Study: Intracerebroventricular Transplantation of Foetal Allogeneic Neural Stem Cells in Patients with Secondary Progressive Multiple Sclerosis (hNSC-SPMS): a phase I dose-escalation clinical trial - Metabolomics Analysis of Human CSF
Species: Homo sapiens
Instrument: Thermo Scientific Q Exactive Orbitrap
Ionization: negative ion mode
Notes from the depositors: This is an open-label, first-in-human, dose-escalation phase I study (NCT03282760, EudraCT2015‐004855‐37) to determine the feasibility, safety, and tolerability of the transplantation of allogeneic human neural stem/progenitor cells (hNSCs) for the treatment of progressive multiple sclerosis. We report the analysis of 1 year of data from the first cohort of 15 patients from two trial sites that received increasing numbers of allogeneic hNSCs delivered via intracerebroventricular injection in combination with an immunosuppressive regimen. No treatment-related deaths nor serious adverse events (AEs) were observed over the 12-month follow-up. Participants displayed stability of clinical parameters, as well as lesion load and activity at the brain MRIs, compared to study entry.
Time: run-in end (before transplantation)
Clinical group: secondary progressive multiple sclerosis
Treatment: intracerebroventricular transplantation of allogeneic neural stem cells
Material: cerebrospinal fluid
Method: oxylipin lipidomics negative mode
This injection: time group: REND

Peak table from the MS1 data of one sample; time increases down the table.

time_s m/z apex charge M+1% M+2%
196 355.0288 4.1e4 - - -
196 368.9774 4.0e4 - - -
196 447.0642 4.0e4 - - -
196 391.0733 2.4e4 - - -
197 300.0428 2.9e5 1 11 -
197 316.0571 2.0e5 - - -
197 686.0127 1.5e5 1 59 43
197 357.0153 1.3e5 1 33 -
197 434.9911 1.2e5 1 29 -
197 301.0404 1.1e5 - - -
197 208.9755 9.0e4 - - -
197 454.9814 8.9e4 1 34 -
197 364.9313 8.6e4 - - -
197 321.0302 8.4e4 - - -
197 421.0844 8.0e4 1 31 -
197 418.9623 7.9e4 - - -
197 527.0208 7.9e4 - - -
197 297.5819 7.6e4 - - -
197 240.0639 7.0e4 - - -
197 317.6263 7.0e4 - - -
197 245.9965 6.9e4 - - -
197 292.0151 6.6e4 - - -
197 228.9834 6.1e4 - - -
197 397.0034 5.7e4 - - -
197 431.0310 5.0e4 - - -
197 528.0209 4.9e4 - - -
197 282.9951 4.8e4 - - -
197 453.0124 4.7e4 - - -
197 246.9942 4.7e4 - - -
197 372.9732 4.6e4 - - -
197 507.0306 4.3e4 - - -
197 215.0044 4.3e4 - - -
197 399.0101 4.1e4 - - -
197 405.0532 4.1e4 - - -
197 223.3759 4.0e4 - - -
197 316.4518 4.0e4 - - -
197 383.0328 3.8e4 - - -
197 393.0533 3.5e4 - - -
197 280.9880 3.4e4 - - -
197 415.0137 2.8e4 - - -
